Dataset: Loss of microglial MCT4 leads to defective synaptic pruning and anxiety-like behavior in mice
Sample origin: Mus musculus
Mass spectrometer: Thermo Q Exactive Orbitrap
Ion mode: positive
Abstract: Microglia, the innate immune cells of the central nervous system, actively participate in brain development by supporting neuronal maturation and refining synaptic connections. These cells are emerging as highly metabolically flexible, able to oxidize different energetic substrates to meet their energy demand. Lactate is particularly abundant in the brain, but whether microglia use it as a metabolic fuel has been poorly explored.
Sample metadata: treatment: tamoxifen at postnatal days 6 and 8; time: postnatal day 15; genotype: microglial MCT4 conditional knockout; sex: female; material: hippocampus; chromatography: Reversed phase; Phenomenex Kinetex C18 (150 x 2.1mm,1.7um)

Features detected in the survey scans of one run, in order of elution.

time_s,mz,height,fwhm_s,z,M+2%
44,301.034,6.8e4,3,-,-
44,327.952,3.1e5,10,-,-
44,261.037,2.3e5,6,-,-
44,215.980,1.7e5,3,-,-
44,90.008,1.7e5,2,-,-
44,168.016,1.6e5,4,-,-
44,236.972,1.5e5,6,-,-
44,120.966,1.4e5,4,-,-
44,353.006,1.3e5,2,-,-
44,192.024,1.2e5,3,-,-
44,287.933,1.1e5,2,-,-
44,166.027,1.0e5,4,-,-
44,247.985,1.0e5,4,-,-
44,367.150,1.0e5,2,-,-
44,229.032,9.6e4,4,-,-
44,427.005,8.7e4,2,-,-
44,185.991,8.7e4,4,-,-
44,106.022,8.5e4,2,-,-
44,228.991,8.3e4,9,-,-
44,80.948,7.6e4,2,-,-
44,140.022,7.3e4,5,-,-
44,177.958,2.7e5,40,-,-
44,160.006,2.3e5,4,-,-
44,97.969,2.2e5,8,-,-
44,347.025,2.1e5,7,-,-
44,368.978,1.8e5,5,-,-
44,243.027,1.8e5,6,-,-
44,349.934,1.5e5,8,-,-
44,141.994,1.4e5,4,-,-
44,296.056,1.2e5,8,-,-
44,153.034,1.2e5,4,-,-
44,223.963,1.1e5,13,-,-
44,127.039,9.7e4,5,-,-
44,190.029,8.3e4,4,-,-
44,254.045,8.1e4,8,-,-
44,248.046,7.5e4,2,-,-
44,301.996,6.4e4,2,-,-
45,106.539,2.6e5,7,-,-
45,104.964,2.3e5,7,-,-
45,193.029,1.2e5,7,-,-
45,110.024,1.1e5,14,-,-
45,88.076,5.1e5,9,-,-
45,126.537,2.4e5,4,-,-
45,130.018,1.8e5,4,-,-
45,239.936,1.8e5,18,-,-
45,232.961,1.6e5,6,-,-
45,130.509,1.4e5,6,-,-
45,311.979,1.3e5,8,-,-
45,242.525,1.1e5,6,-,-
45,176.499,1.1e5,3,-,-
45,209.984,1.1e5,4,-,-
45,116.986,1.0e5,7,-,-
45,128.980,1.0e5,5,-,-
45,118.979,9.6e4,3,-,-
45,332.934,8.8e4,4,-,-
45,182.994,8.0e4,4,-,-
45,419.989,7.6e4,2,-,-
45,355.983,7.5e4,3,-,-
45,191.935,5.1e4,3,-,-
45,163.133,4.8e5,68,-,-
45,142.948,3.8e5,6,-,-
45,158.013,3.3e5,5,-,-
45,291.907,2.1e5,5,-,-
45,216.018,1.9e5,9,-,-
45,331.915,1.7e5,9,-,-
45,90.009,1.7e5,3,-,-
45,225.956,1.7e5,5,-,-
45,110.016,1.4e5,7,-,-
45,162.034,1.3e5,6,-,-
45,171.006,1.3e5,8,-,-
45,75.064,1.2e5,5,-,-
45,154.984,1.2e5,8,-,-
45,183.986,1.1e5,3,-,-
45,238.000,1.1e5,8,-,-
45,182.977,8.9e4,10,-,-
45,119.001,8.7e4,20,-,-
45,130.978,6.7e4,9,-,-
46,86.026,3.2e5,7,-,-
46,138.496,1.8e5,7,-,-
46,283.962,7.9e4,4,-,-
46,182.979,6.6e4,10,-,-
46,94.012,5.8e4,2,-,-
46,189.958,5.5e4,2,-,-
46,444.001,2.6e5,8,1,-
46,428.028,1.4e5,7,-,-
46,275.934,7.8e4,4,-,-
46,111.024,7.1e4,2,-,-
46,312.943,6.0e4,4,-,-
46,142.992,5.8e4,2,-,-
46,289.971,5.7e4,2,-,-
46,95.031,1.2e5,7,-,-
46,140.996,1.2e5,7,-,-
46,243.017,9.3e4,4,-,-
46,253.972,8.8e4,3,-,-
46,500.951,7.9e4,8,-,-
47,123.059,4.7e5,7,-,-
47,229.975,2.7e5,9,-,-
47,123.061,1.8e5,4,-,-
47,164.930,1.0e5,4,-,-
47,448.979,8.8e4,11,-,-
47,351.059,6.6e4,9,-,-
47,128.987,4.9e4,3,-,-
47,393.018,1.3e5,7,-,-
47,76.076,1.2e5,5,-,-
47,365.069,1.1e5,9,-,-
47,372.040,1.1e5,8,-,-
47,305.944,5.2e4,3,-,-
47,182.029,1.7e5,6,-,-
47,288.942,9.9e4,14,-,-
47,186.993,8.1e4,11,-,-
47,117.103,6.3e4,2,-,-
48,235.031,1.3e5,5,-,-
48,222.504,1.8e5,15,-,-
48,90.008,1.3e5,1,-,-
48,214.518,8.0e4,12,-,-
48,214.004,3.1e5,11,-,-
48,123.052,1.5e5,3,-,-
48,154.985,9.2e4,4,-,-
48,123.061,8.8e4,4,-,-
48,207.986,6.8e4,3,-,-
48,223.523,6.6e4,14,-,-
48,224.949,5.8e4,3,-,-
49,190.988,1.1e5,8,-,-
49,656.139,9.3e4,2,-,-
49,383.992,7.9e4,3,-,-
49,242.001,6.9e4,7,-,-
49,346.048,5.9e4,2,-,-
49,311.091,5.4e4,3,-,-
49,211.039,2.8e5,10,-,-
49,297.962,2.8e5,7,-,-
49,170.013,1.6e5,10,-,-
49,352.055,1.6e5,8,-,-
49,281.990,1.1e5,8,-,-
49,308.110,1.1e5,2,-,-
49,218.024,1.1e5,3,-,-
49,613.160,1.0e5,3,-,-
49,537.059,9.1e4,2,-,-
49,341.989,8.8e4,7,-,-
49,233.059,8.3e4,3,-,-
49,281.529,7.9e4,4,-,-
49,562.050,7.8e4,3,-,-
49,333.962,7.4e4,3,-,-
49,521.087,7.2e4,2,-,-
49,76.022,6.1e4,2,-,-
49,332.069,6.1e4,2,-,-
49,182.014,5.9e4,3,-,-
49,546.085,5.7e4,3,-,-
49,182.528,5.6e4,2,-,-
49,195.138,5.0e4,4,-,-
49,199.133,5.0e4,31,-,-
49,194.938,4.9e4,6,-,-
49,230.010,1.8e5,11,-,-
49,136.005,1.4e5,3,-,-
49,246.019,1.4e5,4,-,-
49,90.008,1.3e5,1,-,-
49,188.023,1.2e5,4,-,-
49,156.518,8.9e4,6,-,-
49,301.035,8.2e4,3,-,-
49,182.104,7.6e4,2,-,-
49,181.084,4.4e4,4,-,-
50,405.023,4.9e5,2,-,-
50,195.029,3.6e5,2,-,-
50,213.019,2.7e5,4,-,-
50,373.086,2.0e5,2,-,-
50,274.972,1.4e5,5,-,-
50,178.060,9.8e4,4,-,-
50,232.013,9.5e4,6,-,-
50,181.006,8.8e4,3,-,-
50,295.066,8.2e4,1,-,-
50,113.960,7.5e4,8,-,-
50,137.525,6.9e4,3,-,-
50,411.032,6.6e4,2,-,-
50,242.502,6.4e4,2,-,-
50,389.050,2.6e5,2,-,-
50,203.996,2.3e5,4,-,-
50,318.999,1.4e5,3,-,-
50,427.005,1.4e5,3,-,-
50,395.068,1.2e5,3,-,-
50,320.007,1.2e5,3,-,-
50,199.017,1.2e5,5,-,-
50,149.033,1.1e5,3,-,-
50,202.029,1.1e5,9,-,-
50,260.008,1.1e5,4,-,-
50,269.006,1.0e5,3,-,-
50,231.991,9.9e4,8,-,-
50,578.022,9.8e4,8,-,-
50,290.045,9.8e4,3,-,-
50,220.507,9.7e4,4,-,-
50,275.981,9.0e4,5,-,-
50,304.034,8.6e4,3,-,-
50,312.028,8.5e4,7,-,-
50,284.134,8.2e4,5,-,-
50,326.016,8.2e4,7,-,-
50,156.024,6.4e4,3,-,-
50,193.002,6.3e4,4,-,-
50,151.062,6.0e4,2,-,-
50,104.053,6.0e4,1,-,-
50,503.000,5.7e4,2,-,-
50,115.029,3.0e5,9,-,-
50,153.041,1.5e5,3,-,-
50,230.983,1.5e5,5,-,-
50,113.035,1.3e5,4,-,-
50,174.992,1.2e5,9,-,-
50,106.023,1.1e5,8,-,-
50,174.035,9.6e4,9,-,-
50,190.964,8.2e4,4,-,-
50,205.029,7.3e4,2,-,-
50,231.029,6.9e4,5,-,-
50,273.039,5.6e4,4,-,-
50,233.982,5.6e4,1,-,-
50,187.058,5.6e4,4,-,-
51,152.002,7.6e4,9,-,-
51,152.521,6.8e4,2,-,-
51,349.118,1.3e5,5,-,-
52,165.055,3.3e5,7,-,-
52,90.009,1.4e5,4,-,-
52,268.104,1.3e5,3,-,-
52,147.044,9.6e4,6,-,-
52,212.946,1.9e5,9,-,-
52,123.081,1.4e5,66,-,-
52,212.053,9.6e4,3,-,-
52,248.149,7.7e4,4,-,-
52,164.991,6.5e4,4,-,-
52,127.039,5.7e4,13,-,-
52,170.982,5.5e4,12,-,-
52,173.117,5.3e4,54,-,-
52,196.009,5.1e4,10,-,-
52,170.033,5.0e4,5,-,-
52,262.062,5.0e4,4,-,-
52,129.091,4.3e4,2,-,-
52,229.155,4.2e4,3,-,-
52,186.009,4.1e4,8,-,-
52,115.964,1.3e5,5,-,-
52,190.071,1.1e5,7,-,-
52,154.984,1.1e5,6,-,-
52,234.928,9.8e4,2,-,-
52,315.943,9.5e4,8,-,-
52,215.016,8.7e4,13,-,-
52,208.191,6.0e4,29,-,-
53,229.032,7.0e4,8,-,-
53,287.980,6.0e4,16,-,-
53,191.935,4.4e4,44,-,-
53,227.128,4.2e4,4,-,-
53,123.965,3.8e4,6,-,-
53,100.014,3.3e4,3,-,-
54,107.518,4.7e4,2,-,-
54,211.941,3.7e5,54,-,-
54,154.059,1.9e5,9,-,-
54,126.987,1.2e5,12,-,-
54,154.942,4.0e4,7,-,-
54,437.134,3.3e4,3,-,-
54,269.284,3.0e4,2,-,-
54,99.055,9.6e4,62,-,-
54,102.037,5.9e4,2,-,-
54,118.032,3.4e4,2,-,-
55,115.964,1.7e5,3,-,-
55,136.076,4.3e5,7,1,-
56,123.044,2.4e5,6,-,-
56,136.048,1.6e5,10,-,-
56,119.049,9.2e4,6,-,-
56,91.524,7.5e4,38,-,-
56,245.945,5.4e4,2,-,-
56,129.091,4.0e4,9,-,-
56,100.051,3.8e4,4,-,-
56,180.472,3.7e4,2,-,-
56,110.016,1.1e5,2,-,-
56,70.514,4.9e4,4,-,-
56,199.169,3.3e4,3,-,-
57,97.040,3.8e4,4,-,-
57,287.087,5.9e4,5,-,-
57,140.002,4.3e4,11,-,-
57,111.081,3.7e4,13,-,-
57,100.967,3.2e4,5,-,-
57,200.526,3.7e5,4,-,-
57,192.540,3.1e5,4,2,-
57,241.155,2.7e5,6,-,-
57,307.044,2.0e5,2,-,-
57,359.017,1.9e5,3,-,-
57,115.964,1.9e5,2,-,-
57,153.998,1.8e5,34,-,-
57,84.056,1.5e5,70,-,-
57,284.099,1.4e5,2,-,-
57,400.044,1.3e5,3,-,-
57,154.984,1.1e5,7,-,-
57,238.928,1.1e5,43,-,-
57,369.013,1.0e5,2,-,-
57,162.008,9.8e4,12,-,-
57,181.032,8.6e4,5,-,-
57,182.977,8.3e4,6,-,-
57,245.161,5.8e4,3,-,-
57,381.000,5.6e4,2,-,-
57,343.045,5.4e4,4,-,-
57,252.944,5.3e4,47,-,-
57,384.071,4.0e4,2,-,-
57,204.980,3.2e4,2,-,-
58,195.968,3.2e5,49,-,-
58,90.009,1.5e5,4,-,-
58,176.038,1.3e5,7,-,-
58,189.018,6.5e4,7,-,-
58,174.535,6.1e4,3,-,-
58,104.523,6.0e4,11,-,-
58,255.006,5.0e4,2,-,-
58,180.012,4.9e4,4,-,-
58,123.117,4.8e4,56,-,-
58,170.958,4.6e4,5,-,-
58,285.893,4.4e4,3,-,-
58,187.127,4.3e4,8,-,-
58,252.990,4.2e4,4,-,-
58,156.995,3.6e4,6,-,-
58,147.990,3.3e4,2,-,-
58,213.979,5.3e4,7,-,-
58,111.023,4.9e4,7,-,-
58,85.028,4.4e4,11,-,-
59,133.105,2.1e5,5,-,-
59,197.985,5.0e4,4,-,-
59,323.080,3.6e4,2,-,-
59,115.964,1.7e5,3,-,-
59,201.028,5.5e4,10,-,-
59,81.015,4.4e4,2,-,-
59,95.086,8.4e4,63,-,-
59,269.284,3.6e4,4,-,-
60,90.507,8.8e4,16,-,-
60,344.059,6.9e4,8,-,-
60,209.015,4.9e4,4,-,-
60,185.042,4.4e4,2,-,-
60,243.026,3.8e4,6,-,-
60,140.068,3.6e4,3,-,-
60,143.959,3.6e4,3,-,-
60,322.077,2.6e5,5,-,-
60,90.008,1.5e5,3,-,-
60,82.022,1.5e5,25,-,-
60,111.023,5.0e4,3,-,-
60,83.536,4.7e4,5,-,-
60,197.117,3.3e4,3,-,-
60,141.953,4.3e4,28,-,-
61,110.016,1.3e5,11,-,-
61,153.066,1.3e5,5,-,-
61,229.155,8.4e4,8,-,-
61,448.979,3.5e4,2,-,-
61,365.069,3.2e4,2,-,-
61,227.164,3.2e4,1,-,-
61,175.048,1.4e5,4,-,-
61,113.960,1.0e5,20,-,-
61,255.232,6.5e4,62,-,-
61,154.050,4.3e4,3,-,-
61,174.999,4.0e4,4,-,-
61,138.055,3.3e4,6,-,-
62,90.008,1.5e5,2,-,-
62,108.518,5.2e4,23,-,-
62,100.014,3.8e4,5,-,-
62,197.154,3.7e4,3,-,-
62,184.961,3.5e4,4,-,-
62,113.036,4.1e4,4,-,-
62,211.133,3.5e4,5,-,-
62,227.128,4.6e4,23,-,-
62,115.968,3.6e4,3,-,-
63,109.065,4.3e4,33,-,-
64,218.139,2.2e5,4,-,-
64,173.078,1.3e5,6,-,-
64,262.165,8.7e4,3,-,-
64,182.977,8.6e4,8,-,-
64,111.023,6.2e4,3,-,-
64,151.097,5.3e4,13,-,-
64,144.024,5.3e4,43,-,-
64,241.216,4.9e4,50,-,-
64,186.987,4.5e4,4,-,-
64,124.087,4.3e4,6,-,-
64,156.995,4.3e4,18,-,-
64,199.169,4.3e4,12,-,-
64,231.971,3.9e4,2,-,-
64,119.026,3.9e4,17,-,-
64,332.934,3.7e4,5,-,-
64,98.060,2.8e4,5,-,-
64,183.985,1.0e5,11,-,-
64,170.958,4.3e4,5,-,-
64,139.112,4.1e4,11,-,-
64,155.001,4.0e4,2,-,-
64,232.980,3.6e4,3,-,-
64,243.017,3.6e4,5,-,-
64,242.873,3.4e4,5,-,-
64,303.058,3.3e4,2,-,-
64,100.024,3.1e4,3,-,-
64,172.019,1.1e5,41,-,-
64,162.059,4.7e4,6,-,-
64,107.529,4.4e4,7,-,-
64,172.153,4.4e4,23,-,-
64,391.284,4.2e4,8,-,-
64,204.919,3.9e4,7,-,-
64,184.990,3.9e4,9,-,-
64,100.112,2.9e4,2,-,-
65,75.055,2.1e5,73,-,-
65,70.065,3.2e4,2,-,-
65,236.995,3.1e4,3,-,-
65,135.970,2.7e4,3,-,-
65,127.039,3.9e4,4,-,-
65,125.038,3.7e4,3,-,-
65,82.019,3.2e4,4,-,-
66,187.133,2.7e4,3,-,-
66,135.081,2.7e4,3,-,-
66,103.050,1.0e5,71,-,-
